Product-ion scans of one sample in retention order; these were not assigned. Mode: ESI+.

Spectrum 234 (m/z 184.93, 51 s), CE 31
60.12   12
84.19   9
86.12   100
87.21   9
93.48   5
94.21   13
106.17   4
110.04   27
123.20   4
125.10   26
137.21   4
138.18   8
139.05   14
141.69   8
143.32   5
148.93   9
153.83   9
156.13   16
157.18   8
166.01   27
167.07   34
168.07   11

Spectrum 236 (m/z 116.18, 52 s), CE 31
70.09   100
97.01   2

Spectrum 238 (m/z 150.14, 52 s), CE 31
72.86   2
81.49   4
89.71   4
93.09   3
94.12   3
100.06   3
102.20   5
103.10   26
104.13   20
105.19   3
107.02   2
108.12   5
114.21   3
121.09   13
122.26   15
123.20   62
130.45   9
131.14   53
131.98   98
133.18   67
142.21   6
150.16   100

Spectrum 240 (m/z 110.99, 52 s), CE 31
55.16   10
57.31   2
65.33   2
67.13   16
68.10   12
69.23   52
81.53   9
82.53   28
83.24   100
88.17   6
93.04   85
95.19   6
111.15   24

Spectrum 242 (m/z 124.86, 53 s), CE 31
55.21   4
57.27   7
58.28   2
68.15   13
69.14   13
79.10   8
81.23   20
82.22   15
83.24   11
94.05   2
96.17   13
97.16   47
106.05   18
107.14   100
108.13   8
125.09   6

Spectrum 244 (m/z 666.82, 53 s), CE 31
251.27   32
325.12   100
326.06   54
334.38   91
445.28   29
472.23   35
486.89   47
488.95   11
535.40   23
578.35   59
580.25   45
614.04   48
637.16   19
647.44   13
648.52   57
649.40   23
651.07   82
658.47   22

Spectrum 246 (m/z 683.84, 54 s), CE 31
325.18   51
341.08   100
354.88   9
429.07   67
444.99   38
485.96   17
486.84   42
504.60   12
538.32   10
557.88   18
572.07   43
600.88   67
646.25   35
646.98   15
649.00   55
666.17   6

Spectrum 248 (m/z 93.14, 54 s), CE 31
57.10   8
75.19   100

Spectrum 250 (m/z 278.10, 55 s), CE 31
260.13   100

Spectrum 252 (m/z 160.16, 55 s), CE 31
55.22   2
60.11   73
83.10   7
101.08   100
102.07   3

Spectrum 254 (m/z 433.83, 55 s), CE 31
254.87   53
324.43   5
325.03   32
415.31   8
416.65   100

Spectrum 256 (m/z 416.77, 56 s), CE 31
123.07   23
237.25   18
244.11   68
254.94   100
262.12   39
311.06   28
313.04   19
319.18   31
323.92   33
324.96   35
326.24   26
327.18   35
328.09   30
367.18   24
370.69   21
371.98   20
375.28   20
381.40   35
398.01   87
399.03   77
400.21   33
406.90   18

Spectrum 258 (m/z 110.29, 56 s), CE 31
67.19   5
68.16   4
81.19   4
82.09   7
83.15   8
93.00   100
95.07   3
110.08   4

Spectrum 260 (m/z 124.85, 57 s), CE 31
57.23   4
67.51   6
68.19   15
69.20   11
79.06   4
80.54   4
81.17   14
82.15   11
83.17   7
95.22   5
96.12   10
97.15   46
105.99   10
107.10   100
108.09   13
125.18   3

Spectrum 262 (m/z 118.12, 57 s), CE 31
72.12   100

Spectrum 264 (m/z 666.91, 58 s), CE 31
324.92   4
379.37   16
425.42   15
486.43   52
605.10   42
622.35   14
631.14   7
648.86   100

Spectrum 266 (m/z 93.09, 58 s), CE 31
57.08   18
75.20   100

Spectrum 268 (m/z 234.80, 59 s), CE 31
72.20   2
118.11   100
162.94   2
179.20   9
189.13   3
190.16   7
191.08   3
203.88   3
205.00   4
217.09   15

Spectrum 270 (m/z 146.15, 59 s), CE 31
60.09   14
86.21   26
87.10   90
88.10   4
104.11   74
105.14   3
111.11   3
127.01   5
128.16   100
129.06   47
130.07   3
146.19   3

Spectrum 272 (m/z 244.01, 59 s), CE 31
112.20   100

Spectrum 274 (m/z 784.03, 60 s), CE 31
270.99   6
289.03   7
324.88   100
342.69   3
486.05   11
486.70   52
504.72   2
648.73   9

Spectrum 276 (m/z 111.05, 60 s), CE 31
58.23   3
68.24   6
69.11   5
82.16   23
83.10   14
84.22   100
94.13   87
103.25   2
111.25   5

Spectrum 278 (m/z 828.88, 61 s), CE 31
325.14   46
450.94   24
486.77   20
527.31   11
648.50   97
649.21   50
810.42   100

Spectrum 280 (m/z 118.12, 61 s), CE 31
72.12   100

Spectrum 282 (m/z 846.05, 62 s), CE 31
288.74   23
325.13   28
419.95   32
486.83   86
487.95   56
608.35   16
648.72   24
666.11   27
666.79   74
687.16   25
690.20   71
696.27   47
744.87   29
754.64   89
796.03   44
810.93   100
812.05   54
827.04   41
828.56   65

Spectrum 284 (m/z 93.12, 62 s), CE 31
57.12   8
75.17   100

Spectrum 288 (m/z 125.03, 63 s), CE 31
54.96   3
56.53   3
68.17   8
69.20   17
79.17   7
80.19   6
81.12   25
82.22   14
83.17   5
84.17   11
96.20   11
97.16   48
98.15   7
106.00   16
107.08   100
108.09   20
109.03   3
125.13   9

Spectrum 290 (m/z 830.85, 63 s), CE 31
288.99   2
324.89   40
325.85   4
485.85   12
486.74   100
487.98   4
503.98   3
504.76   11
612.67   2
648.08   10
648.71   75
649.81   11
666.81   22
810.20   7
810.83   53
811.94   5

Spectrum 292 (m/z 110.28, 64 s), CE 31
55.12   3
67.08   9
68.21   12
68.89   4
81.20   3
82.14   16
83.20   24
93.09   100

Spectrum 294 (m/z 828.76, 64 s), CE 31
324.77   100
486.25   17
487.20   32
600.56   6
648.06   6
648.68   24
651.01   18
741.29   5

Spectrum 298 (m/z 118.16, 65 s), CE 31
72.09   100
100.01   10

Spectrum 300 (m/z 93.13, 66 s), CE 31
57.16   11
75.05   100

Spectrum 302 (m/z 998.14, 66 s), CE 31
324.90   66
485.90   16
486.67   100
504.60   5
647.82   7
648.70   63
666.70   13
810.88   16
828.80   6

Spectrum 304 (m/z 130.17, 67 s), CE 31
84.11   100

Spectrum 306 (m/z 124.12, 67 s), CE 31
57.00   3
69.17   1
79.31   1
80.32   1
81.24   4
95.13   5
96.10   2
97.27   4
106.04   5
107.00   4
124.09   100

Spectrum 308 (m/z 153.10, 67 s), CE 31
107.09   31
136.06   100

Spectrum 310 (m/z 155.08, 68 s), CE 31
107.11   8
108.13   29
109.10   30
136.21   8
137.08   100
138.10   94

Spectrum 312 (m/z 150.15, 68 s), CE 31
104.14   30
133.06   100

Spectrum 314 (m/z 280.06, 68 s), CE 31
262.12   100

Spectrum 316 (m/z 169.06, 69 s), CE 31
125.99   5
141.05   100
142.12   5
151.08   14
152.02   27
169.08   3

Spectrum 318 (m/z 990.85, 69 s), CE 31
324.98   100
495.88   57
765.26   92
767.88   23
810.73   25
843.36   41
927.20   99
971.84   36

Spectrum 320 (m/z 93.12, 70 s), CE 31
57.10   9
75.15   100

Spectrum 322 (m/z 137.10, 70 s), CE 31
64.06   3
65.14   12
73.03   6
78.18   2
81.19   22
89.37   2
90.15   10
91.15   7
92.36   2
93.20   6
94.20   4
95.11   20
96.34   2
100.02   5
101.12   3
107.45   3
108.39   13
109.26   8
110.26   14
114.16   2
118.98   87
137.10   100

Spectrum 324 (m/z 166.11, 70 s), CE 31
131.11   3
148.95   100

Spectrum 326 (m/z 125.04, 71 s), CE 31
55.01   3
57.13   3
67.15   4
68.02   5
69.17   9
79.08   8
80.13   2
81.07   25
82.12   11
83.12   11
96.10   10
97.12   39
98.12   3
106.17   7
107.09   100
108.10   12
125.15   7

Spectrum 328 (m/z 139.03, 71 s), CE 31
81.07   3
83.02   10
93.16   5
95.12   9
97.05   2
110.20   3
111.17   4
121.08   100

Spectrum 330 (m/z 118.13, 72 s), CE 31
72.12   100

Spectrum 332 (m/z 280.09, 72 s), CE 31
262.11   100

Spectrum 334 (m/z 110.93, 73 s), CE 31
55.09   10
56.76   2
67.12   16
68.07   22
69.19   90
70.15   2
82.53   15
83.19   59
84.13   11
93.07   100
94.08   8
96.15   2
111.12   11

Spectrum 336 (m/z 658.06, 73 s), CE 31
408.87   10
449.98   5
503.28   5
504.13   3
504.82   12
527.92   3
575.98   5
577.15   8
590.48   6
599.65   11
608.28   100
615.33   22
639.62   14
648.89   24

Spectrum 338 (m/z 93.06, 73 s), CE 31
57.09   12
75.13   100

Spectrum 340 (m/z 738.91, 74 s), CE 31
333.90   11
430.31   13
444.26   18
518.15   10
527.57   55
543.08   19
573.00   100
574.18   13
576.24   52
577.33   9
591.05   22
627.09   36
647.65   22
667.29   37
683.43   14
689.24   28
701.14   36
702.45   16
707.19   22
719.33   54
720.46   41
721.61   8

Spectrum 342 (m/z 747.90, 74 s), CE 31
497.22   23
503.54   42
667.07   59
675.19   100
676.19   15
729.43   10

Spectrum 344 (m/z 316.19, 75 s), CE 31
119.13   3
137.05   100
154.05   99
280.21   2
298.13   13

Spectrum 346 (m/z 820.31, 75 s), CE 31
316.01   30
325.10   22
406.14   33
408.00   76
408.76   42
410.14   27
486.28   11
568.27   15
580.87   30
647.66   28
648.55   42
656.95   93
729.15   53
740.08   49
760.05   45
764.70   47
770.41   100
780.04   70

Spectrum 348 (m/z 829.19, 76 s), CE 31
325.07   37
341.86   8
384.28   3
486.64   85
504.18   5
568.00   4
576.71   4
648.20   16
648.84   100
657.59   24
658.33   3
666.04   5
699.20   2
729.47   22
738.53   68
747.25   7
759.13   6
774.82   3
810.33   29
811.07   29

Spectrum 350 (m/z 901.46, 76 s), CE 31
270.67   19
342.39   25
369.12   18
450.48   31
565.29   42
576.59   66
580.72   24
648.50   77
701.69   17
739.11   26
792.88   16
811.28   22
841.39   14
891.88   100

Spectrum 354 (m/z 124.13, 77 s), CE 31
107.03   100

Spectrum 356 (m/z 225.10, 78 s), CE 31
208.05   100

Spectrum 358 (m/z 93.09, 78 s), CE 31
57.07   11
75.11   100

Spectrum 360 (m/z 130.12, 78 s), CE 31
84.06   100

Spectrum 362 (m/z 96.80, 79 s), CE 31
55.15   41
58.11   3
67.20   3
68.52   24
69.17   100
79.06   84

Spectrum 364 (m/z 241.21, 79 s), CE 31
84.12   21
85.15   2
98.09   4
126.14   3
128.11   28
129.19   3
144.19   15
158.15   3
168.14   4
196.11   100
197.12   12
213.13   5
223.14   4
224.16   2
241.21   6

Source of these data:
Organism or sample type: Rattus norvegicus
Acquired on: Thermo Q Exactive Orbitrap
Material: brain tissue
Method: positive mode, reversed phase C18-PFP
Run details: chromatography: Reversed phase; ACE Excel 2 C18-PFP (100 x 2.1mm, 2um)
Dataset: Cocaine administration and withdrawal
